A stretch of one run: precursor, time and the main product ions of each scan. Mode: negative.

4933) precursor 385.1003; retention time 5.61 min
peak_mz = [72.9921,118.0459];
intensity = [999,51];

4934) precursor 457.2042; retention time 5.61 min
peak_mz = [72.9957,96.0086,113.0348,114.0154,123.0519,129.0654,131.0444,158.0957,182.0911,200.1041,300.1631,324.1682,342.1765,457.1982];
intensity = [54,80,54,80,54,212,107,80,54,134,107,80,999,570];

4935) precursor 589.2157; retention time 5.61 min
peak_mz = [88.0388,130.0603,241.0897,265.1027,283.1157,342.1687,457.2103];
intensity = [79,164,309,62,999,49,49];

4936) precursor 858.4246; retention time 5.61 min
peak_mz = [130.0587,241.0876,265.1049,283.1157,457.2103,784.3677,784.4071,814.3927,814.4167,828.4150,840.3969,840.4254,855.7211,858.4196];
intensity = [6,15,9,53,6,6,9,20,21,12,9,9,9,999];

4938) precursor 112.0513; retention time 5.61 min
peak_mz = [41.0168,112.0525];
intensity = [999,250];

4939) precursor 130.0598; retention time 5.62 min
peak_mz = [41.0141,88.0388];
intensity = [999,920];

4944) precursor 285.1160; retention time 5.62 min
peak_mz = [88.0401,89.0423,90.0462,112.0525,130.0587,132.0695];
intensity = [999,202,395,45,45,45];

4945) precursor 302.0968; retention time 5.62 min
peak_mz = [57.0371,59.0128,71.0164,83.0155,88.0427,89.0251,101.0234,113.0229,130.0635,131.0364,149.0471,152.0487];
intensity = [98,885,63,167,418,63,577,63,63,79,999,79];

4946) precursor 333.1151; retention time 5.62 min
peak_mz = [59.0128,78.9842,88.0388,93.0320,101.0248,113.0318,130.0651,149.0471,163.0400,180.0340,180.0623,202.0448];
intensity = [58,87,999,58,87,58,116,240,58,87,309,145];

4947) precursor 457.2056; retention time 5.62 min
peak_mz = [88.0427,113.0258,114.0214,123.0535,129.0638,130.0603,131.0428,158.0904,170.0354,180.0246,200.0982,300.1704,324.1631,342.1843];
intensity = [182,121,182,121,121,121,243,121,121,121,243,182,182,999];

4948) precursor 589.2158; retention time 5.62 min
peak_mz = [88.0388,130.0619,152.0487,241.0876,265.1027,283.1133,284.1167,342.1791];
intensity = [56,134,42,345,126,999,42,42];

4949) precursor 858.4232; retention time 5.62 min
peak_mz = [130.0651,241.0854,265.1027,283.1157,784.3677,784.3914,796.3766,798.3486,814.4088,815.3795,828.4030,855.7046,855.7416,858.4279];
intensity = [6,15,6,71,6,9,6,6,33,6,12,9,9,999];

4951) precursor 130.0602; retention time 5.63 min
peak_mz = [41.0159,88.0415];
intensity = [862,999];

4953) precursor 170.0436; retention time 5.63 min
peak_mz = [59.0161,88.0402];
intensity = [84,999];

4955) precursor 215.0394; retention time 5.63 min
peak_mz = [41.0150,61.9899,88.0415];
intensity = [43,999,347];

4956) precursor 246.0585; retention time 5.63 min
peak_mz = [59.0172,61.9855,71.0130,75.0071,88.0428,89.0291,117.0163,135.0298];
intensity = [49,73,49,978,301,98,73,999];

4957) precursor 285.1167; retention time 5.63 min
peak_mz = [41.0132,74.0222,75.0083,88.0428,89.0437,90.0436,112.0541,130.0572,132.0631,135.0265,152.0488];
intensity = [41,41,62,999,474,498,83,41,41,41,41];

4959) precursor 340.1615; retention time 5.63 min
peak_mz = [88.0389,130.0604,145.1007,187.1141,209.0960];
intensity = [999,109,87,420,66];

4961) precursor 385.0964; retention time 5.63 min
peak_mz = [72.9934,88.0389];
intensity = [999,45];

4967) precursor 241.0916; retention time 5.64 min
peak_mz = [88.0402,130.0508];
intensity = [999,46];

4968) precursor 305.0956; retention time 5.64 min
peak_mz = [59.0140,88.0428,141.0169];
intensity = [999,410,151];

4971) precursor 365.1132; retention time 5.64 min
peak_mz = [88.0415,108.0550,112.0541,130.0604,152.0419,170.0411,199.0641,223.0736,241.0834,265.0915,283.1159];
intensity = [999,51,129,933,143,51,77,51,77,51,77];

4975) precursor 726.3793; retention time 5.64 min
peak_mz = [130.0636,199.0701,212.0607,239.1499,241.0987,283.1089,484.2492,637.3381,696.3971,724.0579];
intensity = [400,200,200,200,999,799,600,200,200,200];

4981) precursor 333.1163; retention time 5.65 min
peak_mz = [78.9867,88.0388,130.0619,155.0452,180.0284,180.0680,202.0488];
intensity = [53,999,117,117,70,224,118];

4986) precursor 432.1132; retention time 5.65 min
peak_mz = [59.0118,74.0245,88.0375,89.0277,100.0344,123.0488,170.0483,184.0055,199.0778,199.1096,241.0287,245.0747,279.0708,420.1859];
intensity = [200,400,400,200,200,400,599,400,400,999,400,599,599,400];

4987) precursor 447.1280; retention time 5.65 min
peak_mz = [75.0070,88.0401,130.0603,135.0297,170.0464,199.0699,212.0626,241.0854,245.0791,283.1134];
intensity = [51,186,352,999,51,77,51,77,51,51];

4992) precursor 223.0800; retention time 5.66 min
peak_mz = [59.0139];
intensity = [999];

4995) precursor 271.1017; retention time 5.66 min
peak_mz = [74.0257,88.0388,89.0211,112.0555,118.0536,119.0388,128.0347,130.0571,182.0760];
intensity = [539,999,87,58,474,58,87,87,58];

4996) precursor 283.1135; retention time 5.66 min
peak_mz = [88.0401,130.0603];
intensity = [999,51];

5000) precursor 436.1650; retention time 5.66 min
peak_mz = [88.0414,112.0480,112.0584,119.0327,130.0651,152.0401,196.0639,199.0600,199.1076,223.0777,241.0941,263.0704,265.0981,283.1205];
intensity = [569,81,81,81,999,81,81,81,240,81,474,81,122,588];

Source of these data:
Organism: Homo sapiens
Instrument: ABI Sciex 6600 TripleTOF
Genotype: circLARP2 knockout
Material: Cultured cells
Strain: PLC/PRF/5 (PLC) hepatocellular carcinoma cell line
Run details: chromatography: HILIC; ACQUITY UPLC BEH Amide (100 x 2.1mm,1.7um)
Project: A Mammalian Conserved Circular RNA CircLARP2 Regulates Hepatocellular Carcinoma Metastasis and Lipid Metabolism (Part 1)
